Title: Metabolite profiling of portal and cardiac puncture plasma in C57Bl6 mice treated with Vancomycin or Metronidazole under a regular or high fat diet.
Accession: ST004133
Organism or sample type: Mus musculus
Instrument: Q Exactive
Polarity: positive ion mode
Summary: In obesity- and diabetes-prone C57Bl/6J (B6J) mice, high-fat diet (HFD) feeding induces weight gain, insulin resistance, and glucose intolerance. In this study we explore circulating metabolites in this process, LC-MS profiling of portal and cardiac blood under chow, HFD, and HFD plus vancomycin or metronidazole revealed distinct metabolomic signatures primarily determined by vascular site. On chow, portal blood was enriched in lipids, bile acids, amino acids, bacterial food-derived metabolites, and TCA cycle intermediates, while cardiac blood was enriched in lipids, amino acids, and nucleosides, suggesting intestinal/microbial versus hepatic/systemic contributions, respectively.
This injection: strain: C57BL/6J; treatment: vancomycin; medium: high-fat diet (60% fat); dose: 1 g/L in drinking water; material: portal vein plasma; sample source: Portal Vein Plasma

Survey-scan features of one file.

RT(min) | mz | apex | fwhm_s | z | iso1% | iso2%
6.16 | 102.127 | 8.7e5 | 27 | - | - | -
6.16 | 101.070 | 5.0e5 | 11 | - | - | -
6.16 | 135.101 | 1.9e5 | 2 | - | - | -
6.16 | 276.197 | 1.7e5 | 3 | 1 | 21 | -
6.17 | 360.147 | 2.1e5 | 3 | - | - | -
6.17 | 124.075 | 3.8e5 | 3 | - | - | -
6.18 | 274.181 | 9.7e5 | 3 | 1 | 18 | -
6.18 | 203.052 | 3.7e5 | 1 | - | - | -
6.18 | 366.106 | 3.1e5 | 2 | - | - | -
6.19 | 144.174 | 4.2e5 | 3 | 1 | 14 | -
6.19 | 132.047 | 2.0e5 | 3 | - | - | -
6.19 | 544.713 | 1.6e5 | 3 | - | - | -
6.19 | 103.053 | 6.8e5 | 2 | - | - | -
6.19 | 145.169 | 2.0e5 | 40 | - | - | -
6.20 | 365.102 | 2.4e6 | 3 | - | - | -
6.20 | 286.153 | 5.3e5 | 2 | - | - | -
6.20 | 255.078 | 5.2e5 | 2 | - | - | -
6.20 | 353.097 | 3.3e5 | 1 | - | - | -
6.20 | 183.112 | 2.4e5 | 2 | - | - | -
6.20 | 343.121 | 1.4e6 | 3 | - | - | -
6.20 | 86.059 | 7.4e5 | 3 | - | - | -
6.20 | 474.202 | 5.8e5 | 2 | - | - | -
6.20 | 189.122 | 4.9e5 | 2 | - | - | -
6.20 | 232.062 | 2.5e6 | 3 | - | - | -
6.20 | 148.003 | 7.1e5 | 1 | - | - | -
6.21 | 354.135 | 8.1e5 | 2 | - | - | -
6.21 | 369.381 | 7.4e5 | 2 | - | - | -
6.21 | 546.162 | 5.8e5 | 1 | - | - | -
6.21 | 78.045 | 4.7e5 | 2 | - | - | -
6.22 | 247.080 | 8.2e5 | 2 | - | - | -
6.22 | 398.161 | 9.0e5 | 2 | - | - | -
6.23 | 246.071 | 1.2e6 | 4 | - | - | -
6.24 | 77.037 | 8.9e5 | 3 | - | - | -
6.24 | 156.056 | 5.3e5 | 1 | - | - | -
6.24 | 208.042 | 1.9e6 | 4 | - | - | -
6.24 | 144.080 | 1.8e6 | 2 | - | - | -
6.24 | 230.043 | 1.8e6 | 4 | - | - | -
6.24 | 533.359 | 6.7e5 | 2 | - | - | -
6.24 | 160.065 | 1.7e6 | 2 | - | - | -
6.25 | 118.064 | 2.4e6 | 4 | - | - | -
6.25 | 206.033 | 2.0e6 | 3 | - | - | -
6.25 | 78.045 | 1.3e6 | 2 | - | - | -
6.25 | 91.053 | 6.7e5 | 5 | - | - | -
6.26 | 123.060 | 1.7e6 | 2 | - | - | -
6.26 | 640.282 | 1.3e6 | 2 | - | - | -
6.26 | 160.067 | 1.7e6 | 1 | - | - | -
6.26 | 408.357 | 9.8e5 | 3 | - | - | -
6.28 | 160.064 | 1.1e6 | 1 | - | - | -
6.29 | 376.048 | 2.8e6 | 3 | - | - | -
6.29 | 144.981 | 1.1e6 | 7 | - | - | -
6.29 | 248.166 | 5.1e5 | 1 | - | - | -
6.30 | 127.021 | 2.2e6 | 4 | - | - | -
6.30 | 127.018 | 1.1e6 | 3 | - | - | -
6.30 | 143.048 | 1.1e6 | 3 | - | - | -
6.30 | 80.020 | 2.1e5 | 1 | - | - | -
6.30 | 523.045 | 1.0e6 | 3 | - | - | -
6.30 | 773.069 | 9.3e5 | 2 | - | - | -
6.30 | 751.087 | 6.3e5 | 2 | - | - | -
6.30 | 333.124 | 5.7e5 | 3 | - | - | -
6.30 | 648.057 | 4.5e5 | 1 | - | - | -
6.30 | 252.033 | 4.3e5 | 2 | - | - | -
6.31 | 108.011 | 2.6e6 | 5 | - | - | -
6.31 | 309.178 | 4.8e5 | 2 | - | - | -
6.31 | 378.044 | 4.5e5 | 2 | - | - | -
6.31 | 230.063 | 3.0e5 | 1 | - | - | -
6.31 | 466.326 | 2.5e5 | 2 | - | - | -
6.31 | 485.305 | 1.6e5 | 2 | - | - | -
6.31 | 398.030 | 1.7e6 | 4 | - | - | -
6.31 | 130.158 | 6.7e5 | 7 | - | - | -
6.32 | 319.109 | 6.1e5 | 3 | - | - | -
6.32 | 146.979 | 5.0e5 | 6 | - | - | -
6.32 | 140.999 | 4.2e5 | 17 | - | - | -
6.32 | 775.065 | 2.8e5 | 2 | - | - | -
6.32 | 256.174 | 2.4e5 | 5 | - | - | -
6.32 | 112.050 | 2.2e5 | 2 | - | - | -
6.32 | 273.016 | 6.9e5 | 3 | - | - | -
6.32 | 254.127 | 2.2e5 | 2 | - | - | -
6.32 | 525.041 | 1.9e5 | 2 | - | - | -
6.32 | 327.144 | 1.8e5 | 1 | - | - | -
6.32 | 391.281 | 2.3e5 | 12 | - | - | -
6.32 | 467.294 | 2.1e5 | 3 | - | - | -
6.32 | 528.295 | 1.7e5 | 2 | - | - | -
6.33 | 158.026 | 9.1e5 | 20 | - | - | -
6.33 | 122.096 | 3.6e5 | 8 | - | - | -
6.33 | 80.020 | 2.3e5 | 3 | - | - | -
6.33 | 189.029 | 2.1e5 | 2 | - | - | -
6.33 | 120.047 | 1.7e5 | 2 | - | - | -
6.33 | 132.076 | 1.6e5 | 2 | - | - | -
6.33 | 81.017 | 1.1e6 | 5 | - | - | -
6.33 | 341.081 | 2.8e5 | 2 | - | - | -
6.33 | 331.121 | 2.0e5 | 2 | - | - | -
6.33 | 146.153 | 1.6e5 | 2 | - | - | -
6.34 | 286.272 | 4.1e5 | 3 | - | - | -
6.34 | 130.060 | 1.7e5 | 10 | - | - | -
6.34 | 240.067 | 1.6e5 | 2 | - | - | -
6.34 | 195.122 | 1.1e6 | 18 | 1 | 9 | -
6.34 | 139.122 | 3.5e5 | 11 | - | - | -
6.34 | 145.169 | 2.7e5 | 5 | - | - | -
6.34 | 524.272 | 2.5e5 | 3 | 1 | 39 | -
6.34 | 457.310 | 2.1e5 | 3 | - | - | -
6.34 | 136.086 | 1.6e5 | 3 | - | - | -
6.35 | 102.127 | 1.2e6 | 5 | - | - | -
6.35 | 169.985 | 8.8e5 | 3 | - | - | -
6.35 | 173.164 | 8.1e5 | 3 | 1 | 6 | -
6.35 | 151.096 | 5.7e5 | 17 | - | - | -
6.35 | 141.065 | 5.3e5 | 3 | - | - | -
6.35 | 199.041 | 2.8e5 | 3 | - | - | -
6.35 | 300.199 | 2.7e5 | 10 | - | - | -
6.35 | 166.085 | 2.1e5 | 3 | - | - | -
6.35 | 196.153 | 1.9e5 | 3 | - | - | -
6.35 | 257.093 | 5.0e5 | 3 | - | - | -
6.35 | 132.101 | 4.3e5 | 4 | - | - | -
6.35 | 240.179 | 2.8e5 | 5 | - | - | -
6.35 | 173.077 | 2.6e5 | 9 | - | - | -
6.35 | 143.153 | 2.2e5 | 5 | - | - | -
6.35 | 123.091 | 1.9e5 | 18 | - | - | -
6.35 | 344.225 | 1.6e5 | 3 | - | - | -
6.35 | 142.158 | 1.6e5 | 3 | - | - | -
6.36 | 163.132 | 7.3e5 | 20 | - | - | -
6.36 | 438.295 | 4.0e5 | 2 | 1 | 23 | -
6.36 | 605.918 | 1.9e5 | 3 | - | - | -
6.36 | 111.091 | 1.8e5 | 2 | - | - | -
6.36 | 135.101 | 2.9e5 | 11 | - | - | -
6.36 | 365.103 | 2.5e5 | 6 | - | - | -
6.36 | 349.047 | 1.8e5 | 2 | - | - | -
6.37 | 327.065 | 2.4e6 | 4 | 1 | 11 | -
6.37 | 476.303 | 1.3e6 | 4 | 1 | 23 | 5
6.37 | 239.147 | 4.2e5 | 18 | - | - | -
6.37 | 349.119 | 2.8e5 | 3 | 1 | 27 | -
6.37 | 204.032 | 2.2e5 | 2 | - | - | -
6.37 | 360.147 | 2.1e5 | 3 | - | - | -
6.38 | 548.272 | 3.1e5 | 3 | 1 | 33 | -
6.38 | 121.087 | 1.8e5 | 2 | - | - | -
6.39 | 204.044 | 1.7e6 | 5 | - | - | -
6.39 | 205.047 | 4.6e5 | 6 | - | - | -
6.39 | 481.259 | 1.8e5 | 3 | - | - | -
6.39 | 544.166 | 2.3e5 | 4 | - | - | -
6.39 | 77.038 | 1.6e5 | 3 | - | - | -
6.39 | 455.331 | 1.6e5 | 2 | - | - | -
6.40 | 607.140 | 2.4e5 | 3 | - | - | -
6.40 | 128.070 | 1.7e5 | 4 | - | - | -
6.40 | 337.270 | 1.7e5 | 2 | - | - | -
6.40 | 565.279 | 5.2e5 | 5 | 1 | 32 | -
6.40 | 130.158 | 4.0e5 | 5 | - | - | -
6.40 | 296.093 | 2.2e5 | 3 | - | - | -
6.40 | 281.111 | 1.7e5 | 2 | - | - | -
6.41 | 524.272 | 4.3e5 | 3 | - | - | -
6.41 | 233.127 | 2.7e5 | 2 | - | - | -
6.41 | 167.015 | 3.0e5 | 5 | - | - | -
6.41 | 220.062 | 2.3e5 | 4 | - | - | -
6.41 | 425.078 | 2.1e6 | 4 | 1 | 18 | -
6.41 | 560.324 | 1.5e6 | 6 | 1 | 31 | -
6.41 | 121.064 | 1.3e6 | 3 | 1 | 13 | -
6.41 | 448.154 | 1.6e5 | 3 | - | - | -
6.42 | 503.293 | 1.5e6 | 3 | - | - | -
6.42 | 104.061 | 7.4e5 | 8 | 1 | 11 | -
6.42 | 138.091 | 7.1e5 | 4 | 1 | 7 | -
6.42 | 504.304 | 6.9e5 | 3 | 1 | 28 | -
6.42 | 626.122 | 6.5e5 | 3 | - | - | -
6.42 | 121.087 | 3.2e5 | 3 | - | - | -
6.42 | 406.095 | 2.6e5 | 2 | - | - | -
6.42 | 103.053 | 2.4e5 | 6 | - | - | -
6.42 | 615.132 | 2.2e5 | 2 | 2 | 55 | -
6.42 | 217.103 | 2.9e5 | 7 | - | - | -
6.42 | 128.081 | 1.9e5 | 3 | - | - | -
6.43 | 480.306 | 2.6e6 | 3 | 1 | 30 | -
6.43 | 246.015 | 1.0e6 | 6 | - | - | -
6.43 | 405.103 | 2.2e5 | 3 | - | - | -
6.43 | 627.124 | 2.1e5 | 4 | - | - | -
6.43 | 258.190 | 1.9e5 | 3 | - | - | -
6.43 | 316.209 | 1.9e5 | 2 | - | - | -
6.44 | 427.074 | 1.9e5 | 5 | - | - | -
6.44 | 468.305 | 1.9e5 | 2 | - | - | -
6.44 | 103.053 | 1.9e5 | 2 | - | - | -
6.44 | 261.129 | 1.8e5 | 3 | - | - | -
6.45 | 244.225 | 2.5e5 | 3 | - | - | -
6.45 | 116.106 | 2.3e5 | 10 | - | - | -
6.45 | 264.050 | 5.8e5 | 3 | 1 | 14 | -
6.45 | 272.231 | 2.5e5 | 3 | - | - | -
6.45 | 512.464 | 2.3e5 | 2 | - | - | -
6.45 | 88.112 | 1.7e5 | 5 | - | - | -
6.45 | 277.174 | 1.7e5 | 2 | - | - | -
6.45 | 204.038 | 3.9e5 | 8 | - | - | -
6.46 | 315.135 | 1.1e6 | 3 | 1 | 17 | -
6.46 | 500.271 | 5.0e5 | 3 | 1 | 24 | -
6.46 | 285.288 | 2.5e5 | 2 | - | - | -
6.47 | 132.101 | 1.6e5 | 2 | - | - | -
6.47 | 385.376 | 2.7e5 | 4 | 1 | 16 | -
6.48 | 441.279 | 3.8e5 | 3 | - | - | -
6.48 | 122.096 | 2.9e5 | 8 | - | - | -
6.48 | 220.135 | 2.7e5 | 3 | - | - | -
6.48 | 114.091 | 2.0e5 | 11 | - | - | -
6.48 | 786.458 | 1.7e5 | 2 | 1 | 45 | -
6.48 | 307.109 | 1.7e5 | 2 | - | - | -
6.48 | 126.054 | 1.6e5 | 10 | - | - | -
6.48 | 443.294 | 1.5e6 | 3 | 1 | 22 | -
6.48 | 476.272 | 7.3e5 | 3 | 1 | 33 | -
6.49 | 120.080 | 1.6e6 | 3 | 1 | 12 | -
6.49 | 617.349 | 6.8e5 | 2 | 1 | 34 | -
6.49 | 762.459 | 5.3e5 | 2 | 1 | 44 | -
